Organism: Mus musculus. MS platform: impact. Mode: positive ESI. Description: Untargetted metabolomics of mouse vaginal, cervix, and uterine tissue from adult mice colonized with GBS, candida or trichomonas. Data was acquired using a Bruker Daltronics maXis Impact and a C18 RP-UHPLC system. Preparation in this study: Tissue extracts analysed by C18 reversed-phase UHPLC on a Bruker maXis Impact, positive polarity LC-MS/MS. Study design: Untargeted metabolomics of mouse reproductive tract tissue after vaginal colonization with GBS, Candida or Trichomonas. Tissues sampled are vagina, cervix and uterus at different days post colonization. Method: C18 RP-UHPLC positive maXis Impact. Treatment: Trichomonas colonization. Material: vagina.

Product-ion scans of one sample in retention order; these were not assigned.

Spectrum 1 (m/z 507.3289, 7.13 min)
          mz      int [%]
=========================
    167.9802            3
    449.2386            5
    507.3305          100

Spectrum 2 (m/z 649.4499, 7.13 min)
          mz      int [%]
=========================
    184.0736           17
    647.7006            6
    649.4489          100

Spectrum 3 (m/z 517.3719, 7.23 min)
          mz      int [%]
=========================
    297.2812            4
    517.3722          100

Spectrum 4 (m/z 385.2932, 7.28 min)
          mz      int [%]
=========================
    119.0852            6
    143.0853            6
    385.2931          100

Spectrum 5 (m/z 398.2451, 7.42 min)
          mz      int [%]
=========================
    339.2173            4
    398.2447          100

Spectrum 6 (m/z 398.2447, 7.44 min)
          mz      int [%]
=========================
    313.2031            2
    398.2456          100

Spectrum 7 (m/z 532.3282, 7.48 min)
          mz      int [%]
=========================
    102.0910           13
    311.2956          100
    312.2971           19
    408.3439            8
    532.3283           35

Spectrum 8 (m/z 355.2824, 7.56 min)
          mz      int [%]
=========================
    317.1736            4
    335.1880           12
    355.2814          100

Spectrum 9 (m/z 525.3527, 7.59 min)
          mz      int [%]
=========================
     89.0610           11
    104.1076            4
    133.0851           15
    184.0736            7
    327.2002            6
    341.3027            4
    525.3510          100

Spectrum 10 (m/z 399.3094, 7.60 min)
          mz      int [%]
=========================
    155.0901            2
    175.0150            2
    311.2951            8
    399.3085          100

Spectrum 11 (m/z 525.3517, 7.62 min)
          mz      int [%]
=========================
    133.0860            8
    184.0733            8
    341.3043           10
    478.3192            5
    525.3528          100

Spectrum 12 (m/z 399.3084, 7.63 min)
          mz      int [%]
=========================
    119.0842            2
    131.0843            3
    311.2960            8
    399.3088          100

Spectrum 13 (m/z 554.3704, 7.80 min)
          mz      int [%]
=========================
    104.1076            3
    184.0724            4
    216.9741            2
    299.1961            3
    300.1935            3
    369.3383            4
    552.3992            3
    554.3746          100

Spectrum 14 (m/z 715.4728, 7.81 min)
          mz      int [%]
=========================
    133.0880            6
    184.0734           37
    373.2120           13
    374.2114            5
    715.4749          100

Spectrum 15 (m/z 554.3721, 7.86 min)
          mz      int [%]
=========================
    299.1949            3
    426.8228            3
    554.3736          100

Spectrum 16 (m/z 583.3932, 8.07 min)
          mz      int [%]
=========================
    519.2584            2
    583.3923          100

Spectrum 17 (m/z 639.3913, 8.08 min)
          mz      int [%]
=========================
     90.9766            5
    637.3649            9
    639.3877          100

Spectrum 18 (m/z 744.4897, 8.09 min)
          mz      int [%]
=========================
     86.0958            6
    128.9509            4
    184.0410            6
    184.0728          100
    185.0730            5
    339.2942            5
    603.5331            5
    605.5435            9
    744.4926           48

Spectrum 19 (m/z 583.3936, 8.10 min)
          mz      int [%]
=========================
    117.0896            1
    447.2870            2
    519.2579            3
    583.3936          100

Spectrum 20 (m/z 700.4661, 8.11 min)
          mz      int [%]
=========================
    184.0727           21
    226.9519           16
    311.2944            5
    339.2835            5
    700.4697          100

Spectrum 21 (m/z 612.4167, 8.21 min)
          mz      int [%]
=========================
    216.9198            5
    612.4165          100

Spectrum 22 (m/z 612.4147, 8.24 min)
          mz      int [%]
=========================
    557.1558            2
    612.4140          100

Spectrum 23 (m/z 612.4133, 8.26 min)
          mz      int [%]
=========================
    117.0913            1
    184.8863            2
    505.3273            2
    609.3418            2
    612.4136          100

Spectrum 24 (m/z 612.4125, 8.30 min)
          mz      int [%]
=========================
    389.2441            2
    447.2940            1
    612.4136          100

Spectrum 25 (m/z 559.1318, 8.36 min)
          mz      int [%]
=========================
    301.2108          100
    302.2156           16
    357.0665            5
    519.2552           11
    559.1275           45

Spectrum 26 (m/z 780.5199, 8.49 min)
          mz      int [%]
=========================
     86.0970            8
    123.1135            4
    146.9807           36
    184.0714           56
    207.9981            5
    577.5217           15
    578.5165            5
    599.4942           18
    600.4843            6
    723.4916           20
    724.4970            9
    778.4958            4
    780.5195          100

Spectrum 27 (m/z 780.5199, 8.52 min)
          mz      int [%]
=========================
    146.9814           18
    184.0703           79
    185.0751            7
    207.9934            7
    226.9492           10
    577.5168            8
    599.4922           13
    600.5006            5
    641.5959            5
    723.4904           11
    780.5212          100

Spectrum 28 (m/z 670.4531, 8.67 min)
          mz      int [%]
=========================
    184.0704            3
    668.4159            2
    670.4519          100

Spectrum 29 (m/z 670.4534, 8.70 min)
          mz      int [%]
=========================
    117.0891            1
    128.9522            2
    158.9627            2
    226.9517            3
    311.2917            2
    320.8621            2
    505.3369            1
    563.3749            2
    621.4212            1
    670.4542          100

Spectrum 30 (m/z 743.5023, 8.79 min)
          mz      int [%]
=========================
    184.0720          100
    226.9481            5
    601.5194            4
    605.5508            8
    682.4763            4
    743.5039           68

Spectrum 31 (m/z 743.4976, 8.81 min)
          mz      int [%]
=========================
    184.0714          100
    226.9476            5
    601.5287            5
    605.5440            8
    683.4849            6
    743.5010           61

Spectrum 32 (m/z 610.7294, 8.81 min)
          mz      int [%]
=========================
    158.9662            5
    184.0741            8
    200.9500           11
    610.7328          100

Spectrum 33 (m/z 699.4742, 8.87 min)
          mz      int [%]
=========================
    184.0763            5
    226.9496           22
    311.2956            6
    362.9274            4
    696.6612            3
    699.4769          100

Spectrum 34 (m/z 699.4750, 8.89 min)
          mz      int [%]
=========================
    158.9626            6
    184.0723            4
    226.9508           14
    311.2950            7
    312.2953            2
    447.2922            2
    697.4197            2
    699.4749          100

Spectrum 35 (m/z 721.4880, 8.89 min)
          mz      int [%]
=========================
    184.0722          100
    185.0760            6
    721.4857           46

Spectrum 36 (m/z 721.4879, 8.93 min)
          mz      int [%]
=========================
    184.0715          100
    185.0758            9
    186.0769            5
    721.4884           23

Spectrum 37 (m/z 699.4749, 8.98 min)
          mz      int [%]
=========================
     90.9767            2
    158.9647            2
    184.0695            2
    226.9475            5
    311.2934            4
    389.2464            1
    505.3336            1
    563.3550            2
    633.1496            1
    664.4413            1
    696.6443            2
    699.4745          100

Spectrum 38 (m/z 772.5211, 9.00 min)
          mz      int [%]
=========================
    184.0711          100
    185.0750            5
    195.0035           11
    226.9476           15
    769.4761            5
    770.4686            4
    772.5213           45

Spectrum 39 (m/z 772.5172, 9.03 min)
          mz      int [%]
=========================
    184.0714          100
    185.0739            4
    195.0016            9
    226.9480           17
    772.5201           45

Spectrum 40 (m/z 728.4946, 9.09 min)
          mz      int [%]
=========================
    117.0881            2
    158.9615            4
    184.0718           12
    216.9198            3
    226.9500            3
    252.8747            3
    320.8589            5
    339.2853           17
    340.2885            5
    392.2944            4
    505.3385            2
    728.4961          100

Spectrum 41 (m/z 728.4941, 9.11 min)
          mz      int [%]
=========================
    158.9639            2
    184.0708            9
    184.8867            2
    226.9468            3
    252.8733            6
    307.2984            2
    320.8626            3
    339.2864           11
    340.2874            2
    388.8514            4
    447.2803            2
    563.3758            2
    725.1141            2
    728.4932          100

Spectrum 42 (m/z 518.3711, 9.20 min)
          mz      int [%]
=========================
     90.9755            9
    184.8868            7
    249.0675            4
    305.1257           21
    306.1270            5
    361.1288            4
    361.1881          100
    362.1911           22
    417.2502           46
    418.2539           11
    451.3754           11
    452.3709            7
    473.3144           31
    474.3204           13

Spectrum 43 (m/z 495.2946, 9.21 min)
          mz      int [%]
=========================
     90.9756           15
    158.9619           14
    184.8862           10
    185.8876            4
    226.9502            6
    242.8431            5
    495.2942          100

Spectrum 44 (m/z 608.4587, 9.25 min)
          mz      int [%]
=========================
    104.1055           22
    184.0712          100
    185.0739            6
    200.9501            6
    605.3984           19
    605.7316           17
    606.0707           11
    606.4057            9
    608.4602           33

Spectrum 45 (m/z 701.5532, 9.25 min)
          mz      int [%]
=========================
    158.9614            5
    184.0711          100
    185.0748            8
    226.9484           15
    698.1208            8
    698.4540           12
    698.7897            8

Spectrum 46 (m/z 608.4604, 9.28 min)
          mz      int [%]
=========================
    104.1058           22
    184.0707          100
    185.0723            5
    605.3979           24
    605.7292           17
    606.0660           10
    606.4058            6
    608.4563           32

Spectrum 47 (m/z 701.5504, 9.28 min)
          mz      int [%]
=========================
    158.9612            4
    184.0711          100
    185.0751            4
    226.9498           14
    698.1187            9
    698.4536           10
    698.7859           10
    699.1153            5

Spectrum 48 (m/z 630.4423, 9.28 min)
          mz      int [%]
=========================
    104.1053           44
    146.9792           21
    158.9626           19
    184.8890            5
    226.9501           35
    252.8759            7
    426.3975            8
    571.3674          100
    572.3712           37
    605.3945            9
    605.7305           10
    630.4441           35

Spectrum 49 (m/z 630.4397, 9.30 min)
          mz      int [%]
=========================
    104.1058           41
    146.9801           19
    158.9620           16
    216.9207            6
    226.9492           21
    252.8741            7
    425.3917           12
    571.3667          100
    572.3716           36
    573.3724            5
    605.3965           14
    605.7303           15
    606.0550            7
    630.4413           38

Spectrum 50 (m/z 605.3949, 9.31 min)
          mz      int [%]
=========================
     86.0943            5
    104.1056           18
    124.9976            6
    184.0708          100
    200.9461            4
    258.1067            4
    265.9571            4
    602.4606            8
    605.3972           56

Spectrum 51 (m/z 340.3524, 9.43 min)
          mz      int [%]
=========================
     88.0726           13
    184.8895            5
    338.3404           13
    340.3519          100

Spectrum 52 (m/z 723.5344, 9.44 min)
          mz      int [%]
=========================
    146.9783            5
    158.9630            4
    184.0703          100
    216.9217            6
    226.9505            6
    540.4651           20
    541.4676            8
    664.4631           15
    665.4578            7
    720.5880            8
    723.5283           10

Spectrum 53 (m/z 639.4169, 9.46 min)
          mz      int [%]
=========================
     90.9748            9
    226.9452           14
    227.9526            6
    637.3844            4
    639.4205          100

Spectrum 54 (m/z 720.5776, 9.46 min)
          mz      int [%]
=========================
    184.0702          100
    185.0728            7
    226.9478            4
    540.4675           11
    664.4568            8
    665.4664            4
    717.4636           16
    717.7972           26
    718.1354           18
    718.4720            9
    720.5795            4

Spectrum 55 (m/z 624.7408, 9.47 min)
          mz      int [%]
=========================
    539.9988           10
    622.0206          100
    623.0244           18

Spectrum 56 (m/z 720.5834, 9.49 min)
          mz      int [%]
=========================
    184.0700          100
    185.0766            5
    226.9509            4
    540.4613           12
    664.4600           10
    665.4682            5
    717.4660           28
    717.8026           30
    718.1330           24
    718.4693           11
    718.8073            5
    720.5748            7

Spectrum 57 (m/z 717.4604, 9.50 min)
          mz      int [%]
=========================
    158.9613            5
    184.0701          100
    226.9493           14
    242.9229            4
    717.4651           34

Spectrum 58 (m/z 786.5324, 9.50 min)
          mz      int [%]
=========================
    184.0704          100
    185.0723            8
    207.9925            4
    226.9492            6
    603.5243           10
    605.5438           21
    606.5486            8
    786.5334           38

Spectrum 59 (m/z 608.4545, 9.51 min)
          mz      int [%]
=========================
     86.0965            6
     90.9754            5
    104.1051           35
    124.9974           10
    129.9863            5
    184.0702          100
    185.0739            5
    200.9489           11
    226.9446            7
    258.1050            4
    590.4487            7
    591.4518            4
    608.4567           42

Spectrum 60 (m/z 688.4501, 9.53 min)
          mz      int [%]
=========================
     80.9469            5
    129.9854            5
    158.9612            7
    216.9197           14
    218.9188            6
    226.9479           23
    685.4273           12
    686.4354            6
    688.4481          100

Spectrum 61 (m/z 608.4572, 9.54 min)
          mz      int [%]
=========================
    104.1052           21
    129.9846            8
    158.9605            4
    184.0697          100
    185.0706            6
    200.9489           15
    265.9573            8
    590.4459            5
    608.4585           33

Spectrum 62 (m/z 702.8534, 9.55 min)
          mz      int [%]
=========================
    124.9962            4
    158.9628           12
    184.0695          100
    185.0746            5
    226.9479           42
    362.9188            8

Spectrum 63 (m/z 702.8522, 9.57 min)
          mz      int [%]
=========================
     90.9740            5
    129.9878            5
    158.9626            9
    184.0702          100
    185.0720            6
    226.9475           53
    362.9218            6

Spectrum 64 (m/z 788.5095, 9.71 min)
          mz      int [%]
=========================
    158.9598            9
    184.0694          100
    216.9176            7
    226.9481           21
    378.8138            5
    603.5241           19
    604.5270           11
    605.5391           42
    606.5411           11
    647.4925           45
    648.4955           20
    785.5090           10
    786.1754            9
    786.5304           24

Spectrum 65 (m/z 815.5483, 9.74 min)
          mz      int [%]
=========================
    184.0697          100
    185.0712           11
    207.9933           27
    226.9450           13
    605.5383            6
    627.5244            9
    628.5245            5
    629.5445            5
    812.5233            7
    815.5495           76

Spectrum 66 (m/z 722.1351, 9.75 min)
          mz      int [%]
=========================
    158.9608           11
    184.0701          100
    185.0715            7
    216.9196            9
    226.9460           25
    252.8718            6
    310.8263            5
    352.8932            4
    540.4623            5
    664.4599            5
    720.5786            7
    722.1324           42

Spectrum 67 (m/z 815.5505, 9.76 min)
          mz      int [%]
=========================
    120.9629            4
    158.9639            4
    184.0699           91
    185.0730            6
    207.9933           27
    216.9175            5
    226.9476            9
    605.5408            5
    627.5178            6
    629.5379            6
    812.5222            4
    815.5479          100

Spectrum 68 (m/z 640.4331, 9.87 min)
          mz      int [%]
=========================
    158.9621            9
    173.1497            3
    197.9694            5
    200.9489            4
    216.9224            4
    226.9498            9
    265.9587            6
    283.2610            4
    614.7324            3
    638.7392            8
    640.4346          100

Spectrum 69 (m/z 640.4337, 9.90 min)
          mz      int [%]
=========================
     86.0600            5
     90.9742            7
    129.9860           10
    158.9612            6
    197.9731            5
    216.9180            9
    226.9445           10
    265.9568           11
    638.7374            4
    640.4347          100

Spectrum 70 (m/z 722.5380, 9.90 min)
          mz      int [%]
=========================
     90.9754            4
    158.9584            9
    184.0695          100
    185.0723            7
    216.9179           12
    226.9462           39
    243.9358            5
    540.4672            5
    678.4475            5
    719.4722            9
    719.9854            6
    720.5830            7
    720.9883            4
    722.5389           84

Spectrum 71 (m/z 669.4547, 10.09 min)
          mz      int [%]
=========================
     90.9751           16
    129.9860           12
    158.9614           38
    226.9469           64
    265.9559           10
    294.9341            4
    311.2862            4
    352.8307            4
    667.9056            4
    669.4545          100

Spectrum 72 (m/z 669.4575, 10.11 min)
          mz      int [%]
=========================
     90.9761           12
    129.9842            8
    158.9625           27
    226.9463           57
    265.9579           10
    666.4260            4
    667.9224            3
    669.4594          100

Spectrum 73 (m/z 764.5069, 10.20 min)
          mz      int [%]
=========================
    158.9606           16
    164.0053           17
    216.9183           17
    218.9134           12
    226.9470           62
    313.2683           12
    362.9189           11
    623.4918          100
    624.4960           47
    625.5007           12
    760.8279           13
    761.1625           26
    761.4989           23
    762.4823           10

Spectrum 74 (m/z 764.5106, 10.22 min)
          mz      int [%]
=========================
    158.9580            9
    164.0052            9
    216.9186           16
    218.9144            9
    226.9473           47
    239.2339           11
    265.9539            8
    354.2732           11
    623.4932          100
    624.4977           39
    625.4987           11
    760.8259           13
    761.1611           11
    761.5015           12

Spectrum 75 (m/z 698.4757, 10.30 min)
          mz      int [%]
=========================
     90.9760           11
    129.9862            7
    148.9923            4
    158.9620           25
    216.9162            5
    218.9175            9
    226.9474           73
    265.9577            9
    362.9185            8
    430.9042            4
    696.7841            6
    698.4739          100

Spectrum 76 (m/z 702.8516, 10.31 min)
          mz      int [%]
=========================
     90.9772           10
    129.9839            5
    158.9609           28
    216.9162            4
    226.9469          100
    228.9507            4
    265.9519            6
    294.9325           11
    362.9189           11
    430.9058            9
    698.9955            5
    699.4725           17
    699.9843           13
    700.4869            4

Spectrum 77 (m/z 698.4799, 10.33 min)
          mz      int [%]
=========================
     90.9748           12
    129.9827            6
    158.9589           26
    216.9193            5
    218.9179            8
    226.9471           73
    243.9352            6
    265.9571            6
    291.8819            4
    294.9274            7
    362.9175            6
    696.7939            4
    698.4753          100

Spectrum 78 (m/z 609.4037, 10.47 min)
          mz      int [%]
=========================
     90.9766            8
    129.9843           12
    158.9627            6
    197.9685            4
    200.9497           10
    216.9186            5
    226.9472           12
    265.9553            8
    609.4030          100

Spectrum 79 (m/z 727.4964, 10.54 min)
          mz      int [%]
=========================
     90.9763            9
    158.9597           12
    216.9189           32
    218.9198            9
    226.9463           38
    265.9561           17
    352.8971            6
    648.5477            7
    727.4975          100

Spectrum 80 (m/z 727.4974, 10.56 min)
          mz      int [%]
=========================
     90.9755            6
    158.9606           16
    216.9187           16
    218.9167           13
    226.9484           37
    320.8547            9
    727.4934          100

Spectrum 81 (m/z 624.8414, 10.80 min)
          mz      int [%]
=========================
    158.9609            5
    216.9189            8
    226.9483           14
    539.9993           10
    558.0075            4
    622.0192          100
    623.0239           18

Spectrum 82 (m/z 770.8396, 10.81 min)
          mz      int [%]
=========================
    158.9611           14
    226.9473          100
    265.9579           15
    283.2580            6
    294.9372           12
    311.2886           10
    362.9212           19
    430.9052           11

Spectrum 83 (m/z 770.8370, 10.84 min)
          mz      int [%]
=========================
     90.9759            4
    158.9610           21
    226.9479          100
    265.9578           12
    283.2623            5
    294.9337            7
    311.2914            6
    362.9207           19
    430.9080           11
    498.8914            4

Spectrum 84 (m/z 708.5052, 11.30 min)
          mz      int [%]
=========================
    129.9856            9
    158.9613           11
    226.9485           22
    265.9601           14
    439.1998            7
    495.2599           74
    496.2649           23
    551.3219           91
    552.3273           39
    607.3832          100
    608.3890           35
    609.3900           10
    663.4464           85
    664.4489           47

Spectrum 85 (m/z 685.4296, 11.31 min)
          mz      int [%]
=========================
    158.9625            1
    216.9200            1
    226.9493            1
    685.4293          100

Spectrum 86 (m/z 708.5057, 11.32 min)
          mz      int [%]
=========================
    129.9859           10
    226.9481           11
    265.9596           12
    439.2007            7
    495.2616           67
    496.2654           21
    551.3222           92
    552.3267           34
    607.3864          100
    608.3876           49
    609.3881            8
    663.4457           87
    664.4495           44
    665.4524           12

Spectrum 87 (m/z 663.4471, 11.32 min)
          mz      int [%]
=========================
    129.9854            8
    158.9618           21
    226.9488           40
    265.9571           15
    439.1974           34
    440.2040            9
    495.2600          100
    496.2633           35
    497.2697            7
    551.3246           65
    552.3253           31
    607.3845           39
    608.3904           21
    663.4454           17

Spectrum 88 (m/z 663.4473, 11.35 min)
          mz      int [%]
=========================
    129.9850           10
    158.9629           20
    226.9493           32
    265.9603           13
    439.1975           24
    495.2612          100
    496.2650           36
    551.3230           72
    552.3253           31
    553.3264            8
    607.3833           49
    608.3882           20
    609.3904            8
    663.4502           19

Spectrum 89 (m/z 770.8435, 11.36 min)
          mz      int [%]
=========================
     90.9772            5
    158.9624           22
    226.9491          100
    265.9578            9
    294.9346            5
    362.9227           19
    430.9113           14

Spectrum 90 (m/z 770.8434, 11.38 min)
          mz      int [%]
=========================
     90.9759            5
    158.9635           13
    226.9494          100
    265.9607            8
    294.9379            9
    362.9238           27
    430.9088           15

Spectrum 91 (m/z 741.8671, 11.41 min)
          mz      int [%]
=========================
     90.9778            4
    129.9857           27
    158.9627           16
    197.9733           11
    226.9482           62
    265.9602          100
    266.9626            5
    294.9365            6
    333.9406            4
    401.9296           10
    404.9073            4
    430.9095            7
    469.9086            5
    599.4938           11
